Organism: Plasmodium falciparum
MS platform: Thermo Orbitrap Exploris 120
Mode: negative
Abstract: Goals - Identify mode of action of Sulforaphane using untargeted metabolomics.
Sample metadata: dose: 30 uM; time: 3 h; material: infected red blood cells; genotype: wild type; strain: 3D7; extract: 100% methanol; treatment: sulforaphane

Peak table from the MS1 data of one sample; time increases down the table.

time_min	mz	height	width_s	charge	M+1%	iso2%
18.22	248.973	2.2e5	6	-	-	-
18.22	84.285	1.9e5	23	-	-	-
18.22	255.224	1.9e5	6	-	-	-
18.22	242.221	1.6e5	10	-	-	-
18.22	439.329	1.4e5	14	-	-	-
18.22	550.310	1.4e5	8	-	-	-
18.24	125.900	7.3e5	30	-	-	-
18.24	127.897	2.9e5	11	-	-	-
18.24	373.275	2.6e5	5	-	-	-
18.24	454.338	2.4e5	22	-	-	-
18.24	904.669	1.9e5	16	-	-	-
18.24	673.482	1.6e5	20	-	-	-
18.24	241.156	1.5e5	5	-	-	-
18.24	305.210	1.3e5	7	-	-	-
18.24	115.933	1.1e5	11	-	-	-
18.25	888.585	2.1e5	24	-	-	-
18.25	226.158	1.9e5	18	-	-	-
18.25	505.359	1.2e5	9	-	-	-
18.25	768.555	1.0e5	18	-	-	-
18.25	533.389	9.1e4	15	-	-	-
18.25	209.155	7.4e4	12	-	-	-
18.27	742.539	4.6e5	38	-	-	-
18.27	219.175	3.0e5	7	-	-	-
18.27	766.540	2.8e5	15	-	-	-
18.27	165.041	2.8e5	43	-	-	-
18.27	760.562	2.3e5	7	-	-	-
18.27	213.161	2.2e5	32	-	-	-
18.27	943.652	1.5e5	7	-	-	-
18.27	391.296	1.0e5	6	-	-	-
18.28	216.830	8.0e5	30	-	-	-
18.28	795.559	1.6e5	48	-	-	-
18.28	238.128	1.3e5	17	-	-	-
18.28	368.227	1.2e5	6	-	-	-
18.31	218.828	1.7e5	20	-	-	-
18.31	729.563	1.7e5	6	-	-	-
18.31	225.168	1.3e5	12	-	-	-
18.31	132.992	7.4e4	76	-	-	-
18.31	842.555	7.3e4	10	-	-	-
18.33	310.733	1.7e5	22	-	-	-
18.33	227.794	1.4e5	9	-	-	-
18.33	571.368	9.6e4	5	-	-	-
18.33	143.071	8.8e4	13	-	-	-
18.34	219.864	2.8e5	16	-	-	-
18.34	778.577	1.3e5	17	-	-	-
18.34	276.799	9.0e4	16	-	-	-
18.34	461.666	8.4e4	10	-	-	-
18.36	383.732	6.8e5	13	-	-	-
18.36	305.763	5.8e5	19	-	-	-
18.36	221.800	5.6e5	31	-	-	-
18.36	385.731	4.2e5	15	-	-	-
18.36	381.734	4.0e5	12	-	-	-
18.36	394.696	3.0e5	14	-	-	-
18.36	372.734	2.9e5	13	-	-	-
18.36	472.665	2.2e5	9	-	-	-
18.36	307.761	2.0e5	17	-	-	-
18.36	463.665	1.7e5	12	-	-	-
18.36	390.700	1.5e5	16	-	-	-
18.36	465.663	1.4e5	13	-	-	-
18.36	378.729	1.2e5	6	-	-	-
18.36	483.629	1.0e5	15	-	-	-
18.36	131.935	8.5e4	14	-	-	-
18.36	274.801	8.0e4	9	-	-	-
18.36	572.561	7.3e4	11	-	-	-
18.38	301.767	6.0e5	17	-	-	-
18.38	374.732	4.8e5	14	-	-	-
18.38	376.730	3.3e5	14	-	-	-
18.38	818.555	1.7e5	33	-	-	-
18.38	298.796	1.4e5	16	-	-	-
18.38	387.729	1.1e5	9	-	-	-
18.38	476.627	9.1e4	14	-	-	-
18.38	76.970	8.3e4	8	-	-	-
18.39	223.798	6.0e5	28	-	-	-
18.39	221.862	2.8e5	15	-	-	-
18.39	392.698	2.8e5	17	-	-	-
18.39	316.726	1.0e5	18	-	-	-
18.41	846.587	3.6e5	49	-	-	-
18.41	312.731	2.8e5	18	-	-	-
18.41	490.306	2.5e5	9	-	-	-
18.41	474.663	1.6e5	11	-	-	-
18.41	403.661	1.4e5	9	-	-	-
18.41	481.631	1.1e5	13	-	-	-
18.41	485.627	6.6e4	12	-	-	-
18.42	225.796	3.4e5	28	-	-	-
18.42	591.344	3.2e5	23	1	28	-
18.42	314.729	2.3e5	23	-	-	-
18.42	451.308	1.6e5	4	-	-	-
18.42	585.204	1.3e5	14	1	41	101
18.42	396.694	1.2e5	11	-	-	-
18.42	728.560	8.6e4	27	-	-	-
18.42	570.267	7.9e4	15	-	-	-
18.44	385.696	4.2e5	13	-	-	-
18.44	207.830	2.8e5	20	-	-	-
18.44	746.516	2.6e5	8	1	31	-
18.44	745.560	1.8e5	28	1	38	-
18.44	535.290	1.7e5	21	1	31	-
18.44	401.664	1.2e5	15	-	-	-
18.44	589.328	9.6e4	29	-	-	-
18.44	763.561	8.3e4	21	-	-	-
18.44	391.297	7.4e4	14	-	-	-
18.44	616.372	7.3e4	11	-	-	-
18.45	292.767	7.6e5	16	-	-	-
18.45	105.936	7.5e5	33	-	-	-
18.45	296.763	6.2e5	17	-	-	-
18.45	198.865	4.8e5	24	-	-	-
18.45	383.698	4.1e5	14	-	-	-
18.45	107.934	3.1e5	33	-	-	-
18.45	381.700	2.2e5	15	-	-	-
18.45	387.694	1.8e5	13	-	-	-
18.45	134.865	1.7e5	6	-	-	-
18.45	472.630	1.7e5	9	-	-	-
18.45	850.609	1.5e5	77	-	-	-
18.45	474.628	1.5e5	13	-	-	-
18.45	289.796	8.8e4	16	-	-	-
18.47	794.555	2.5e5	58	-	-	-
18.47	209.828	6.8e4	14	-	-	-
18.48	744.555	3.4e5	25	-	-	-
18.48	136.863	7.0e4	25	-	-	-
18.50	847.590	1.9e5	38	-	-	-
18.50	298.761	1.8e5	17	-	-	-
18.51	132.868	2.1e5	24	-	-	-
18.51	822.581	2.0e5	53	-	-	-
18.51	848.657	1.6e5	92	-	-	-
18.53	871.655	1.2e5	31	-	-	-
18.53	123.045	8.7e4	18	-	-	-
18.56	93.034	1.7e5	16	-	-	-
18.57	847.655	2.9e5	109	-	-	-
18.57	306.076	1.1e5	36	-	-	-
18.59	372.222	6.9e4	25	-	-	-
18.65	823.589	7.5e4	33	-	-	-
18.67	726.581	8.1e4	58	1	59	-
18.77	861.671	8.3e4	91	1	57	-
18.79	123.902	6.1e5	5	-	-	-
18.83	93.021	7.9e4	19	-	-	-
18.89	116.934	7.7e5	10	-	-	-
18.89	98.949	3.7e5	7	-	-	-
19.02	253.086	1.2e5	66	-	-	-
19.05	100.946	4.9e5	13	-	-	-
19.05	777.454	1.9e5	12	1	39	33
19.08	554.286	2.1e5	13	1	21	-
19.08	93.020	6.6e4	7	-	-	-
19.15	93.020	7.8e4	5	-	-	-
19.26	93.020	7.0e4	5	-	-	-
19.29	121.041	8.0e4	43	-	-	-
19.31	123.902	4.6e5	46	-	-	-
19.50	93.020	6.5e4	19	-	-	-
19.73	114.936	6.7e5	5	-	-	-
19.81	114.936	6.0e5	7	-	-	-
19.95	114.936	5.6e5	6	-	-	-
20.05	114.936	5.9e5	14	-	-	-
20.13	111.000	3.1e5	111	-	-	-
20.14	93.020	6.6e4	33	-	-	-
20.30	165.041	2.0e5	117	-	-	-
20.48	451.308	7.8e4	37	-	-	-
20.53	451.349	6.8e4	16	-	-	-
